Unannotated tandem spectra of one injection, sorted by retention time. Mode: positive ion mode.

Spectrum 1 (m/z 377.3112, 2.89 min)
139.0439:20 153.0895:13 161.1373:12 185.1321:68 335.3161:25 375.1188:15 377.3119:999

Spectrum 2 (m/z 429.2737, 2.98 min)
83.0478:263 121.0968:96 158.9625:90 311.2992:276 312.2915:35 346.2119:84 360.2606:55 373.3325:53 429.2746:999

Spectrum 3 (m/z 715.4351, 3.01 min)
185.9139:9 242.2897:20 253.1111:13 416.2423:15 469.3035:13 487.3695:18 493.3111:11 648.5085:18 662.9010:11 665.4229:8 686.3723:8 715.4400:999

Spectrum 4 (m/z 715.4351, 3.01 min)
153.0855:15 180.0953:37 228.1845:7 234.1722:16 350.8398:9 387.1544:9 431.1545:21 506.4705:18 527.2049:9 607.1154:18 607.3423:14 649.4436:14 660.0996:7 678.7167:16 680.4450:30 686.4305:18 691.8329:10 699.4855:5 713.5455:5 715.4360:999

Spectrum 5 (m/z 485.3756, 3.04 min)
230.1445:456 241.4512:160 485.3710:999

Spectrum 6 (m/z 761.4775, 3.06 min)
761.4827:999

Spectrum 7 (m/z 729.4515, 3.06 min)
204.1225:55 724.9045:44 725.0599:10 729.4511:999

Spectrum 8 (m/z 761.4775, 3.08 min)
761.4849:999

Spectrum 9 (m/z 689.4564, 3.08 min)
185.1148:230 191.8662:45 253.1746:54 265.1788:119 303.1910:57 305.2165:50 335.2172:49 336.2224:54 349.2305:62 364.2485:44 401.2643:53 403.2885:69 407.2775:61 429.3039:71 447.3093:106 448.3020:53 461.3257:225 463.3072:135 529.3528:101 530.3466:56 546.3267:68 653.4433:103 654.4371:93 671.4478:488 672.4527:453 673.4400:41 673.4662:69 689.4593:999

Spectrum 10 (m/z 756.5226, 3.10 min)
91.0524:31 151.8600:16 171.0970:31 177.1237:8 199.9208:8 407.2690:14 407.2969:24 444.3342:18 445.3205:16 461.3222:59 463.3237:20 529.3640:10 671.4354:29 671.4673:38 672.4343:12 689.4628:130 689.4979:39 690.4542:43 703.4773:10 707.4908:9 742.5326:12 753.2843:7 756.5276:999

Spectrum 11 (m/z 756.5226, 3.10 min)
125.0936:229 138.1002:63 153.0912:109 159.1081:73 237.1511:61 313.2104:160 336.2354:67 349.2355:58 389.2797:81 390.2631:105 461.3393:204 462.3327:171 463.3171:148 464.2985:101 479.3505:85 480.3289:101 529.3437:60 547.3712:84 653.4379:61 671.4559:308 671.4825:245 672.4461:227 673.4562:65 689.4557:415 690.4627:180 691.4615:176 707.4745:74 756.5251:999

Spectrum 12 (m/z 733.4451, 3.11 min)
70.0614:12 115.0771:11 117.0927:25 185.1269:28 237.1078:21 287.1502:14 349.2466:44 354.3460:22 419.2952:12 439.3561:26 457.3510:19 458.3646:14 487.2923:15 507.8173:77 508.2913:20 543.4944:9 558.3159:10 657.4235:35 658.4419:19 689.2249:25 689.4433:30 701.4130:24 705.4784:45 715.4406:23 715.4673:16 716.4235:13 729.1625:13 733.4488:999

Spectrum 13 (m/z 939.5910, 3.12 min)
219.1712:7 741.2932:10 935.2712:5 939.5974:999

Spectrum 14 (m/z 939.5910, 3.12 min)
140.0695:10 219.1772:12 280.2537:8 468.4828:7 516.6066:6 615.4503:21 662.4114:7 735.4819:5 807.5430:11 849.2486:12 872.4988:9 939.5974:999

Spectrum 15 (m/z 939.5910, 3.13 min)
140.0740:22 175.1460:11 302.1744:19 304.7668:15 419.2250:5 434.1672:11 573.3560:7 630.2363:11 639.4407:10 661.4147:11 662.4047:18 724.4003:9 757.3870:6 838.4650:9 869.7253:5 939.5933:999

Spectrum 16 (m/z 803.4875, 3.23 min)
803.4111:6 803.4947:999 803.7969:5

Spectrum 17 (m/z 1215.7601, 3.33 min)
221.0892:132 372.2911:31 457.2471:36 519.1300:125 924.5801:59 973.4852:62 1105.7516:15 1201.1937:15 1208.0583:23 1208.1064:29 1208.7316:44 1209.2485:10 1210.2346:22 1210.6677:40 1215.7598:999

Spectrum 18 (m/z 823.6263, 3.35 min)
490.6924:12 819.8316:6 823.6309:999

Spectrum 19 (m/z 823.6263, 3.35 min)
290.3294:8 505.3790:11 788.4081:9 821.5063:5 823.6337:999

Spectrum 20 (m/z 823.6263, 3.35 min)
71.0865:30 81.0323:7 195.0612:8 237.1573:6 263.1338:9 294.0967:16 417.9227:6 505.3945:10 511.4296:7 514.3034:10 549.3707:21 550.3501:6 551.3807:5 556.4156:7 564.4435:13 737.4712:5 819.3967:7 823.6332:999

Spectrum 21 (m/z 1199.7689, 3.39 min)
219.1692:9 1199.7793:999

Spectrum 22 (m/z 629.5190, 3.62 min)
269.2484:10 629.5214:999

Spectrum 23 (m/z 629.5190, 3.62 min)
115.0838:12 149.1291:6 269.0968:14 373.2838:39 374.2854:19 376.2979:5 377.3063:37 395.3361:10 491.6698:11 561.4001:9 627.5367:8 629.5240:999

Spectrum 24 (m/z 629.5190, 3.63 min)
115.0852:91 163.0485:48 373.2821:999 374.2832:303 629.5217:613

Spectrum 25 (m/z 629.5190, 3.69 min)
309.2698:55 345.2500:43 373.2812:999 374.2819:389 375.2931:58 629.5226:699

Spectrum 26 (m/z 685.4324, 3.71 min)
685.4386:999

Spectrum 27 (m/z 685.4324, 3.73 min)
685.4382:999

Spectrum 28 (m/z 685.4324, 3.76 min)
685.4380:999

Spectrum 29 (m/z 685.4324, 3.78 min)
671.3675:6 685.4370:999

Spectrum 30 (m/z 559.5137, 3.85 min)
282.2741:7 559.5175:999

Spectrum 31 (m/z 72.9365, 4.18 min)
54.9448:999 54.9652:43 55.0203:514 55.9347:559 56.9413:595 69.1928:86 72.9372:889

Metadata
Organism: Antarctic bacteria
MS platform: Agilent QTOF
Study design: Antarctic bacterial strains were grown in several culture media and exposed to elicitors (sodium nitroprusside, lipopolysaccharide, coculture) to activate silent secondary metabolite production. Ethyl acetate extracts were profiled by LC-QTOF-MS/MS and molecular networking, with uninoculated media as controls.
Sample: medium: CGA; treatment: sodium nitroprusside (SNP)
Project: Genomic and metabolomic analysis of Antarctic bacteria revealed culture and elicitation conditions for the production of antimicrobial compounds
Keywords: Metabolome, Antarctic, Bacteria
